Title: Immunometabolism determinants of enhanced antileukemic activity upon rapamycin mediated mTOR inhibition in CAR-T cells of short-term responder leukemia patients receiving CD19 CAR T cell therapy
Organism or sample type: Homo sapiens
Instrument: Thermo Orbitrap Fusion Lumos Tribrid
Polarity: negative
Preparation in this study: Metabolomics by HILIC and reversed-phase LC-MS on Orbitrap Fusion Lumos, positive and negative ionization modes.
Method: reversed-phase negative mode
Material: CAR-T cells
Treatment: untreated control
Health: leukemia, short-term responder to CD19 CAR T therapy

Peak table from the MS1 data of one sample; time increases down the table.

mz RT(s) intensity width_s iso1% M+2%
195.0448 107 7.7e7 5 7 2
293.9620 107 4.7e6 7 - -
413.0793 107 3.9e6 5 13 5
444.0088 107 3.3e6 5 17 5
283.9331 107 2.3e6 7 4 30
194.0392 107 2.2e6 5 - -
114.0275 107 1.7e6 5 5 -
465.9906 107 1.5e6 5 21 6
113.0212 107 1.4e6 4 - -
188.9802 107 1.2e6 5 - -
435.0613 107 9.8e5 5 14 -
294.9698 107 8.3e5 5 7 12
191.0202 108 3.5e6 5 7 1
112.9854 112 1.9e8 10 2 -
226.9785 112 1.2e7 7 4 1
248.9604 113 5.6e6 8 5 1
112.9874 114 1.7e6 6 - -
507.8756 114 1.4e6 7 11 3
384.9355 114 1.3e6 8 8 3
112.9811 114 9.6e5 9 - -
538.8736 114 8.8e5 6 18 8
411.8936 114 8.7e5 7 7 -
402.8988 114 8.3e5 6 8 7
112.9900 115 1.7e6 8 - -
429.8596 115 1.0e6 7 8 30
351.8435 115 2.2e6 7 4 61
112.9811 116 9.7e5 4 - -
277.8212 116 8.1e5 10 - -
128.0352 117 6.9e6 2 - -
273.8272 117 2.9e6 10 3 90
128.0352 121 2.0e7 5 6 1
288.8770 121 1.2e6 5 5 97
196.0228 121 1.1e6 6 7 -
185.9940 121 9.0e5 6 6 31
279.0598 121 8.6e5 4 11 -
116.9285 124 5.8e6 54 - -
611.1451 126 5.0e6 7 25 11
633.1273 126 9.4e5 7 23 11
205.8398 126 2.0e6 9 - -
207.8368 126 1.9e6 9 2 33
215.8685 126 1.2e6 9 2 63
225.8974 126 1.2e6 17 3 32
207.9312 127 1.0e6 19 - -
198.9364 127 9.7e5 19 - -
235.9262 127 3.4e6 20 - -
257.8193 130 7.6e5 14 - -
255.8223 130 7.6e5 14 - -
122.0474 131 2.4e6 3 - -
265.9668 132 1.8e6 9 - -
189.0320 132 7.8e5 9 - -
245.9094 133 2.6e6 8 4 61
285.8801 133 1.6e6 7 5 10
220.9696 133 1.2e6 8 7 11
287.0601 133 9.8e5 7 9 -
121.0443 134 7.1e7 6 5 1
265.0781 134 8.0e6 6 9 2
281.8861 134 5.3e6 7 5 90
296.0077 134 4.4e6 6 - -
440.0417 134 8.8e5 5 15 4
120.0387 134 1.3e6 6 - -
197.8080 135 4.9e6 26 2 48
195.8111 135 3.9e6 26 - -
117.0194 136 1.2e6 5 4 -
205.8398 141 1.7e6 48 2 94
225.8974 141 9.3e5 91 2 32
215.8685 142 1.1e6 67 2 -
235.9261 150 3.6e6 174 - -
207.9311 174 1.0e6 175 - -
112.9857 214 2.1e6 114 - -
319.0133 316 1.1e6 14 14 2
430.0746 316 1.1e6 11 - -
431.0814 316 9.6e5 9 18 19
596.1570 316 8.9e5 7 29 7
165.0751 317 3.8e6 10 9 -
233.0625 317 1.5e6 12 9 -
716.2334 317 1.2e6 6 40 9
550.1512 317 7.9e5 7 45 9
116.9286 328 1.3e6 27 - -
112.9857 337 2.0e6 27 - -
112.9857 359 2.0e6 10 - -
116.9286 359 1.2e6 13 - -
112.9857 365 2.0e6 12 - -
112.9857 402 2.0e6 49 - -
116.9286 424 1.0e6 97 - -
327.1280 447 1.2e6 33 16 -
198.9364 498 2.4e6 224 - -
112.9857 511 2.1e6 97 - -
112.9857 524 2.1e6 9 - -
116.9286 524 7.6e5 9 - -
116.9285 530 7.9e5 9 - -
218.1034 533 1.2e6 4 10 1
112.9856 537 2.2e6 9 - -
174.9561 541 9.0e5 401 - -
151.0707 544 1.8e7 2 - -
150.0677 544 8.4e5 2 - -
116.9286 545 7.7e5 8 - -
106.0776 546 4.6e6 2 - -
369.0946 546 1.1e6 7 - -
151.0704 547 2.1e8 5 0 1
150.0684 547 9.9e6 5 - -
173.0526 547 8.1e6 7 - -
106.0775 547 7.5e6 4 - -
325.1308 547 5.2e6 5 0 2
356.0605 547 4.3e6 5 - -
347.1128 547 3.3e6 6 - -
365.0760 547 2.3e6 5 7 7
357.0682 547 1.6e6 5 - -
341.0959 547 1.2e6 5 - -
116.9285 547 8.2e5 11 - -
387.0581 547 8.1e5 6 9 7
219.0581 548 1.2e6 7 - -
530.1204 548 1.1e6 5 4 -
295.9932 550 1.1e6 9 3 -
259.0034 550 9.2e5 9 - -
112.9856 555 2.1e6 14 - -
198.9364 557 1.9e6 84 - -
112.9856 559 2.2e6 11 - -
112.9856 579 2.3e6 19 - -
116.9285 584 9.8e5 30 - -
116.9285 588 1.0e6 6 - -
112.9856 594 2.3e6 8 - -
116.9285 597 1.1e6 6 - -
178.0510 600 1.0e6 5 9 -
116.9285 601 1.2e6 6 - -
112.9856 601 2.4e6 5 - -
112.9856 605 2.4e6 4 - -
116.9285 608 1.3e6 6 - -
116.9285 616 1.4e6 9 - -
112.9856 616 2.5e6 9 - -
235.9261 624 3.0e6 193 - -
116.9285 631 1.7e6 15 - -
112.9856 632 2.9e6 15 - -
173.0819 639 1.9e6 6 9 -
193.0699 639 1.2e6 4 9 23
116.9285 640 1.7e6 7 - -
112.9856 645 3.3e6 29 - -
261.1342 656 1.0e6 4 14 -
171.0663 656 3.9e6 7 8 -
127.0765 656 9.3e5 7 8 -
116.9285 660 1.9e6 22 - -
112.9856 666 3.4e6 9 - -
116.9285 666 2.0e6 9 - -
187.0976 670 5.4e6 4 9 -
112.9856 672 3.2e6 3 - -
116.9285 673 2.1e6 3 - -
174.9561 676 1.0e6 227 - -
227.0926 680 1.0e6 5 13 -
214.1448 684 8.1e5 5 11 -
353.0488 686 4.5e6 5 22 4
112.9856 692 3.5e6 20 - -
116.9285 692 2.3e6 20 - -
228.9939 693 9.2e5 44 - -
201.1132 697 3.6e6 5 11 -
116.9285 701 2.5e6 8 - -
112.9856 701 3.2e6 3 - -
112.9856 707 3.3e6 9 - -
299.1864 707 8.6e5 24 18 -
228.1605 709 3.5e6 4 13 -
241.0105 709 8.6e5 87 - -
116.9285 710 2.7e6 9 - -
112.9856 717 3.4e6 7 - -
116.9285 717 3.1e6 7 - -
116.9285 720 3.3e6 3 - -
228.9909 720 1.2e6 17 7 -
259.0010 720 1.4e6 65 - -
215.1287 723 3.9e6 4 12 -
116.9285 723 3.5e6 8 - -
247.0008 725 1.5e6 19 - -
112.9856 729 3.7e6 13 - -
116.9285 729 3.5e6 5 - -
242.1762 732 9.3e6 4 14 1
112.9856 733 3.6e6 3 - -
116.9285 736 3.9e6 4 - -
112.9856 738 3.7e6 5 - -
279.0071 738 2.0e6 8 7 -
116.9285 741 4.1e6 6 - -
112.9856 741 3.8e6 3 - -
112.9856 744 3.7e6 3 - -
223.0000 744 1.2e6 29 - -
229.1445 746 2.3e6 4 12 -
246.9811 746 1.6e6 7 - -
273.0166 746 1.2e6 66 8 -
192.9894 746 1.1e6 57 - -
303.2178 746 7.8e5 5 18 -
281.1756 748 1.1e6 5 16 -
325.1657 748 7.6e5 7 19 -
112.9856 749 4.2e6 4 - -
276.9914 749 1.2e6 67 - -
238.9948 749 1.1e6 20 - -
264.9914 749 3.1e6 7 6 -
218.9884 749 1.1e6 15 - -
220.9843 749 8.5e5 25 - -
116.9285 751 4.6e6 9 - -
296.9979 753 2.4e6 6 7 -
186.9988 757 7.9e5 56 - -
305.0230 758 1.1e6 53 - -
324.9924 758 7.7e5 69 - -
278.9877 760 1.3e6 9 - -
207.1026 762 9.6e5 5 - -
329.0042 763 1.0e6 31 - -
